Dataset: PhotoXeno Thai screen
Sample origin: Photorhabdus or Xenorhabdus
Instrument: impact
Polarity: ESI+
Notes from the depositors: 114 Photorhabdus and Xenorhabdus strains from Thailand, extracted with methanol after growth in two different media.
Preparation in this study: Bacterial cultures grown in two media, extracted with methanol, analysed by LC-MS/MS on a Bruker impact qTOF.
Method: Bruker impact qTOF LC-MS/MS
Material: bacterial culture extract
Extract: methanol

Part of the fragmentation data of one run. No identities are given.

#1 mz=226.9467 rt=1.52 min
107.0588=22;118.0630=13;119.0655=14;121.0748=93;122.0794=17;128.0494=22;129.0683=17;155.0603=100;156.0709=19;157.0755=29;158.9650=42;169.0756=22;183.0925=14;212.1175=29

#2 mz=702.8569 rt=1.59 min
175.0344=100;176.0403=5;204.0629=4;227.0298=3;243.0205=8;249.0625=2;327.0791=8;328.0799=3;389.1335=2;395.0659=15;396.0683=6;479.1241=12;480.1249=2;631.1646=5

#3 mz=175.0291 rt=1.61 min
95.0593=22;101.0017=44;110.0590=100;110.0830=82;115.0532=20;117.0572=11;118.0653=13;121.0762=37;123.0903=55;129.0676=13;130.0634=41;148.0985=14;149.1070=88;161.1061=17

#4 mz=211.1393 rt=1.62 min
95.0591=5;121.0749=9;122.0824=6;123.0906=7;135.0911=6;136.0987=44;137.1025=3;151.1223=100;152.1256=12;165.1385=3;193.1335=14;194.1369=2

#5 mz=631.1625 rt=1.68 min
175.0340=100;176.0371=6;327.0790=12;479.1234=17;480.1255=3

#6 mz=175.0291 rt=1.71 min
95.0591=24;101.0016=16;103.0532=10;110.0593=100;110.0823=30;117.0565=10;118.0636=33;121.0733=12;123.0904=16;128.0505=16;130.0645=38;132.0431=21;149.1066=60;157.0773=11

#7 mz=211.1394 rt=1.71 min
95.0588=4;109.0743=2;121.0750=10;122.0828=7;123.0903=7;135.0913=7;136.0989=41;137.1019=3;151.1224=100;152.1259=9;165.1387=4;193.1336=14

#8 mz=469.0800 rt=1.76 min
129.1009=6;164.1055=7;164.9976=7;175.0344=100;176.0373=7;176.1077=12;193.1353=13;203.9891=6;206.0084=4;234.9729=4;260.0195=5;276.0664=7;288.0085=6;289.0201=9

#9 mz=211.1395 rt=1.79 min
95.0590=4;121.0747=9;122.0825=6;123.0907=7;135.0911=7;136.0988=39;137.1028=4;151.1225=100;152.1260=11;165.1389=4;193.1337=13

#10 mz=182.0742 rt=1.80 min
95.0465=10;95.0579=12;101.0027=9;106.0644=7;109.0733=8;110.0589=100;111.0619=13;120.0818=8;122.0834=7;136.0776=8;149.1069=8;178.1333=7;179.1175=51;180.1228=7

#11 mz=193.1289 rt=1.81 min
108.0788=14;116.0482=42;120.0799=24;133.0762=13;134.0840=15;136.1109=22;144.0442=38;150.0912=48;154.0737=14;162.0550=18;162.1151=48;164.1073=81;176.1073=100;177.1101=19

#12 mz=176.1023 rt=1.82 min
101.0032=28;104.0488=36;110.0590=59;117.0563=30;118.0638=50;123.0912=19;128.0485=61;129.0535=19;129.0690=27;130.0644=56;132.0432=58;149.1071=100;150.1065=23;161.1086=24

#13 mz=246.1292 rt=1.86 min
96.0798=12;98.0592=13;99.0428=8;115.0534=100;116.0561=14;117.0543=17;117.0684=15;118.0642=16;130.0656=13;140.1061=57;143.0496=22;168.0815=9;185.1078=33;231.1130=9

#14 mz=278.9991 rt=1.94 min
105.0325=6;115.0531=10;158.9789=11;191.0856=53;192.0932=96;193.0967=13;202.0780=19;203.0848=26;204.0924=11;205.1006=10;219.0800=7;220.0881=100;221.0923=14;235.1111=7

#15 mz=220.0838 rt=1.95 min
103.0530=16;105.0319=16;115.0530=19;118.0636=20;120.0799=23;130.0646=100;131.0667=17;143.0724=16;144.0794=18;147.0897=16;173.1067=15;191.0849=68;192.0929=37;201.1026=17

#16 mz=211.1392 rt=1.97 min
95.0591=4;121.0750=9;122.0828=6;123.0905=7;135.0909=6;136.0987=40;137.1021=4;151.1223=100;152.1261=10;165.1387=3;193.1336=14

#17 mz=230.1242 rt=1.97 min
95.0593=6;116.0697=6;118.0638=10;126.0905=4;130.0645=6;155.0602=36;156.0656=5;156.0790=7;157.0760=9;169.0756=10;183.0912=17;184.0877=6;212.1182=100;213.1210=16

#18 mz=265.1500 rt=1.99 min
97.9673=23;110.0590=18;112.0743=10;118.0641=10;129.1014=91;130.0851=100;136.0743=22;144.0437=9;144.0789=10;147.1123=18;156.0802=10;184.0784=12;191.0848=18;192.0940=13

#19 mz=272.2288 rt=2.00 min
98.0593=4;110.0596=4;113.0698=5;114.0904=8;128.0708=10;142.1220=100;143.1252=11;144.0435=8;150.0908=5;164.1077=6;178.0852=5;192.1001=4;194.0599=4;212.1176=10

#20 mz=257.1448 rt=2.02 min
102.9285=47;113.0590=45;121.0108=39;130.0651=44;133.0098=88;134.0188=38;143.9555=33;149.0293=59;156.1016=33;194.0633=36;196.0873=40;212.1180=32;241.0975=75;242.0629=100

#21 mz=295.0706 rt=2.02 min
106.0637=62;115.0534=65;118.0637=28;120.0447=31;128.0491=68;128.0692=27;130.0647=46;132.0430=32;142.0640=31;157.0758=100;158.0840=32;159.0918=68;192.0931=35;220.0877=53

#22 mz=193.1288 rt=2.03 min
116.0487=57;117.0543=14;120.0806=16;122.0819=14;136.0992=34;137.1025=12;144.0437=100;145.0464=12;150.0915=30;151.1220=64;154.0724=16;162.0550=44;162.1139=12;164.1069=65

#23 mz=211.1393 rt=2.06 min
95.0593=3;121.0752=8;122.0828=5;123.0906=6;135.0908=6;136.0987=37;137.1022=4;151.1222=100;152.1258=10;165.1384=3;193.1333=16;194.1362=2

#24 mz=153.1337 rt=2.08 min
97.0744=6;98.0597=3;108.0677=3;110.0360=2;117.0535=2;122.0829=2;123.0912=100;124.0979=29;128.0611=2;130.0608=2;135.0933=4;136.0972=2;153.1373=17

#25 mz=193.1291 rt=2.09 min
108.0798=11;116.0487=64;122.0597=10;122.0831=9;124.1097=11;132.0802=13;136.0988=10;144.0435=100;149.1062=10;150.0904=21;154.0736=14;162.0550=48;164.1072=38;176.1077=10

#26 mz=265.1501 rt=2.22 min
97.9680=22;110.0588=50;130.0847=39;135.0063=52;136.0751=32;158.0628=31;184.0793=27;191.0864=24;202.1222=40;243.0663=32;244.0615=50;261.0767=65;262.0715=100;263.1400=24

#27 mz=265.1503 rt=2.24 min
110.0590=49;115.0530=28;117.0543=29;130.0859=73;134.0128=27;135.0064=53;136.0747=44;184.0776=32;192.0914=26;202.1232=53;243.0654=45;244.0606=40;261.0786=67;262.0713=100

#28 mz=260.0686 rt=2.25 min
103.0538=5;121.0098=16;130.0648=5;133.0099=97;134.0137=9;147.0259=7;161.0062=6;173.0293=12;174.0370=12;201.0246=5;216.0839=6;241.0967=11;242.0636=100;243.0664=17

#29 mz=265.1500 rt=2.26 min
97.9672=35;110.0585=36;123.0053=22;130.0854=67;134.0127=22;135.0057=39;136.0754=25;147.1121=23;191.0856=24;202.1228=73;243.0675=51;244.0591=66;261.0778=70;262.0730=100

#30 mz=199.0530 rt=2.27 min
96.0798=34;98.0589=45;100.0752=57;118.0628=38;124.1106=47;128.0592=33;130.0649=56;137.1050=37;154.0743=100;157.0757=35;158.0827=41;167.0777=37;183.0903=40;185.1059=73

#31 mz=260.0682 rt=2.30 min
103.0530=4;115.0533=4;121.0097=17;133.0100=86;134.0141=10;147.0258=7;161.0057=7;172.0219=5;173.0291=11;174.0371=15;216.0842=7;242.0636=100;243.0664=13;244.0600=6

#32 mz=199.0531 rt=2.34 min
98.0586=56;100.0752=29;103.0526=22;124.1115=26;129.0694=26;130.0627=23;134.0824=24;153.0649=25;154.0701=54;156.1020=25;162.1145=25;169.1338=32;185.1077=100;197.1281=49

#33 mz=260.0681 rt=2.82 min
103.0534=5;121.0102=17;133.0101=88;134.0145=7;135.0055=5;147.0260=6;161.0059=5;170.0967=12;173.0293=11;174.0372=19;199.1233=7;216.0840=7;242.0634=100;243.0676=15

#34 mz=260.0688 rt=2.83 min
121.0098=17;133.0099=84;134.0148=8;135.0054=5;147.0250=8;170.0966=10;171.0923=7;172.0213=5;173.0292=10;174.0369=14;199.1227=6;216.0843=7;242.0635=100;243.0665=14

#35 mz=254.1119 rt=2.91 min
115.0531=20;130.0646=18;133.0094=12;165.0694=15;166.0668=16;167.0742=14;168.0798=12;180.0804=18;181.1026=19;193.0881=54;206.0965=13;207.1031=13;208.1122=100;209.1156=10

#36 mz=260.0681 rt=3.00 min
121.0097=16;133.0100=83;134.0142=9;135.0064=4;147.0257=6;161.0058=5;170.0967=5;172.0221=5;173.0296=11;174.0369=14;216.0841=8;242.0636=100;243.0664=17;244.0600=5

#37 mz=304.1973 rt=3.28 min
101.0586=17;114.0903=31;118.0638=13;140.0698=34;172.0998=16;173.1068=47;182.0964=13;183.0928=15;191.1184=22;198.1601=38;211.1222=22;263.0516=9;286.1914=17;304.2017=100

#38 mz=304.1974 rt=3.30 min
101.0582=17;114.0904=32;118.0641=10;140.0697=23;172.1000=18;173.1074=45;182.0957=11;183.0923=8;191.1181=26;194.0959=8;198.1599=32;211.1224=19;286.1917=17;304.2019=100

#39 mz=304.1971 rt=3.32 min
100.0743=26;101.0584=30;114.0902=80;118.0645=23;140.0698=36;172.0992=40;173.1073=100;176.1065=69;182.0966=16;183.0921=17;191.1179=65;198.1604=67;211.1224=33;286.1918=46

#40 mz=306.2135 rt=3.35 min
100.0743=12;101.0584=18;114.0903=21;120.0804=6;140.0699=15;172.0996=8;173.1071=18;176.1070=100;177.1103=14;191.1179=11;198.1603=14;286.1916=7;304.2017=44;306.2171=23

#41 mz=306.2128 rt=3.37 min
100.0742=8;101.0584=16;114.0902=13;120.0802=5;140.0703=9;158.0964=3;172.0998=3;173.1070=6;176.1070=100;177.1108=13;191.1174=3;198.1601=5;286.1928=3;304.2017=16

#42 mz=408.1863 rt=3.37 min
130.0856=100;131.0885=8;164.1079=6;218.0972=7;230.1381=17;234.1146=23;235.1221=28;260.0943=15;261.1022=14;319.1802=25;323.1954=11;364.2013=24;365.2055=8;371.2176=7

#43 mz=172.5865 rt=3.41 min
102.0454=32;103.0543=38;104.0490=54;115.0540=95;116.0485=35;118.0636=81;128.0486=100;129.0469=27;129.0676=27;130.0605=26;132.0429=73;133.0781=26;146.0746=22;155.0584=45

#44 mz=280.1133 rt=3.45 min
105.0324=20;106.0639=52;117.0544=20;118.0642=26;132.0436=20;174.0910=73;187.1227=41;191.0858=59;192.0934=100;202.0791=17;203.0856=25;205.1000=17;220.0885=89;221.0916=20

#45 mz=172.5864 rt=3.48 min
104.0487=34;106.9905=23;115.0533=24;117.0696=35;118.0644=95;124.0748=28;128.0497=100;129.0556=33;130.0650=52;132.0434=56;145.0740=27;146.0596=47;149.1064=50;157.0740=26

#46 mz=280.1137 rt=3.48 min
106.0640=81;118.0635=33;130.0522=21;132.0435=23;132.0671=21;157.0764=26;158.0831=22;159.0915=21;174.0911=64;187.1232=57;191.0851=50;192.0930=91;203.0853=30;220.0881=100

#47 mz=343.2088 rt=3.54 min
114.0905=17;130.0636=9;138.0908=9;161.0831=7;183.0831=7;198.1596=20;211.1101=63;212.1164=18;214.0893=12;226.1551=7;298.1909=6;325.2022=100;326.2041=20;343.2125=20

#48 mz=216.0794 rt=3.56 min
103.0531=17;115.0529=17;128.0498=16;130.0639=11;134.0177=35;135.0250=19;147.0256=64;167.0721=12;168.0793=14;174.0372=100;175.0441=80;176.0466=12;191.0858=24;199.1236=19

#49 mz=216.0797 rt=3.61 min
103.0530=30;115.0534=23;128.0500=11;130.0651=10;134.0179=32;147.0255=40;167.0732=10;168.0790=14;170.0961=12;174.0366=100;175.0441=43;191.0855=10;199.1227=43;200.1275=11

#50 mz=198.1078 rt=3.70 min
96.0430=50;98.0587=49;103.0536=31;107.0843=37;108.0801=58;115.0525=38;124.1102=34;128.0614=42;129.0696=39;136.0995=100;138.0909=42;151.1231=54;154.0694=37;195.1128=35

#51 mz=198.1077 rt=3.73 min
96.0430=48;96.0798=31;98.0585=53;103.0523=31;108.0798=100;115.0529=32;122.0960=32;124.1126=32;129.0679=30;136.0990=76;138.0905=33;140.0711=43;151.1220=75;154.0648=42

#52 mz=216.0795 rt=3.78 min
103.0528=16;115.0535=10;130.0649=13;134.0178=44;135.0246=12;140.0497=7;147.0261=44;170.0959=10;174.0372=100;175.0447=62;176.0475=7;188.0537=7;191.0850=8;197.1076=11

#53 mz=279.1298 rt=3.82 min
118.0644=13;130.0645=15;158.0961=11;173.1074=41;191.0856=55;192.0928=99;193.0974=14;202.0791=24;203.0850=32;205.1008=18;220.0880=100;221.0926=19;238.1335=36;264.1126=34

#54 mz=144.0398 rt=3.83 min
97.9664=18;110.0837=11;113.0355=9;115.0537=18;116.0480=100;117.0555=41;118.0637=12;119.0011=11;120.0546=12;128.0476=12;128.0950=10;129.0658=9;131.9705=10;139.0076=9

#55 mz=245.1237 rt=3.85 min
144.0800=2;168.0808=4;185.1072=100;186.1106=13;199.1230=3;227.1178=19;228.1210=3

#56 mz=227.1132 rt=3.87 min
109.0740=9;130.0640=10;143.0719=15;144.0799=14;146.0599=7;154.0652=9;156.0793=10;158.0971=19;168.0801=12;181.0753=7;185.1073=100;186.1112=16;187.1246=7;198.1028=13

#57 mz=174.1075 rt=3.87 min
104.0485=17;115.0536=24;117.0561=57;118.0640=100;128.0485=24;128.0585=15;128.1061=86;130.0654=30;132.0451=14;132.1008=57;144.0420=15;145.0741=16;157.0759=18;158.0839=45

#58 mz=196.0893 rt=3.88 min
96.0433=57;98.0589=35;103.0527=62;115.0538=67;118.0640=59;120.0787=31;130.0644=39;138.0910=34;149.1058=32;151.1225=35;154.0758=36;157.0753=100;158.0823=88;164.1060=39

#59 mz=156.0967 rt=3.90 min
95.0461=12;102.0459=10;103.0530=100;105.0436=30;106.0630=9;107.0498=24;108.0437=13;108.0784=11;115.0535=20;117.0463=8;128.0481=9;129.0687=17;130.0645=25;143.0730=22

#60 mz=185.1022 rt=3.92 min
97.9675=16;103.0511=9;104.0478=11;107.0592=11;115.0528=44;116.0485=51;117.0570=10;117.0673=9;118.0632=11;140.1060=28;142.0664=12;143.0712=13;144.0433=100;167.0722=10
